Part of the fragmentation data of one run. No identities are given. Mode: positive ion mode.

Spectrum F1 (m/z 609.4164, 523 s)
117.0978		88
175.1383		61
233.1789		42
371.2379		42
389.2541		68
393.2113		42
447.2959		100
505.3378		77
563.3743		60
567.3391		43

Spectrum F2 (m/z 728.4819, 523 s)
117.0968		8
157.1082		3
175.1380		5
389.2168		3
389.2523		5
447.2916		4
563.3418		3
622.3897		3
679.4247		3
728.4811		100

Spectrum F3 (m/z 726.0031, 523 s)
117.0974		90
175.1372		100
233.1810		51
389.2167		41
389.2516		71
447.2934		50
505.3058		43
563.3707		37
699.4772		35
703.7974		35

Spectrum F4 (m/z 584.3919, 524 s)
117.0975		22
175.1364		12
389.2542		16
447.2957		14
505.3376		12
581.3801		97
581.7164		100
582.0546		30
582.3696		63
582.8696		39

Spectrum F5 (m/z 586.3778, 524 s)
103.0450		6
117.0966		9
175.1375		14
319.1440		6
349.1860		6
389.2527		19
447.2939		14
505.3343		14
583.3750		11
586.3791		100

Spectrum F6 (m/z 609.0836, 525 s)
87.0510		56
117.0977		100
175.1374		46
313.2026		57
331.2127		50
389.2542		97
447.2952		100
505.3362		87
563.3799		66
605.7251		52

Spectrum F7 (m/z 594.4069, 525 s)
117.0974		100
175.1368		41
331.2155		34
371.2417		29
389.2481		80
407.2315		31
447.2928		99
505.3363		60
581.3577		32
591.7255		33

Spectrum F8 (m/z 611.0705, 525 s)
99.0864		6
117.0968		19
175.1369		9
313.2020		6
389.2555		16
447.2957		14
505.3354		8
563.3809		8
609.3689		7
611.0698		100

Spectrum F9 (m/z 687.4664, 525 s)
89.0669		52
117.0973		93
133.0912		69
175.1386		100
177.1189		50
389.2505		38
629.4198		63
629.7585		38
630.0867		47
685.4495		42

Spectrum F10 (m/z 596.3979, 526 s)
117.0975		12
133.0906		7
313.2033		9
331.2131		11
389.2543		16
447.2949		16
505.3351		14
563.3765		9
593.3746		8
596.3914		100

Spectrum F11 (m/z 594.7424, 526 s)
117.0971		100
133.0925		66
175.1373		77
313.2000		67
349.1829		44
389.2547		68
447.2932		87
505.3328		82
591.3836		44
592.3869		43

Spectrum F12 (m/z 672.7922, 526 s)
89.0669		5
117.0964		6
133.0922		7
175.1384		6
233.1798		5
615.0820		6
669.4457		15
669.9538		15
670.4567		100
670.9610		74

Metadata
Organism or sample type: Mus musculus
MS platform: impact
Health: healthy
Latitude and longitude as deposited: 32.84 N, 117.26 W
Treatment: uninfected control
Time: day 7 post-infection
Material: feces
Method: LC-MS C18 positive ESI, maXis Impact
Extract: 50% methanol
Infection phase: post
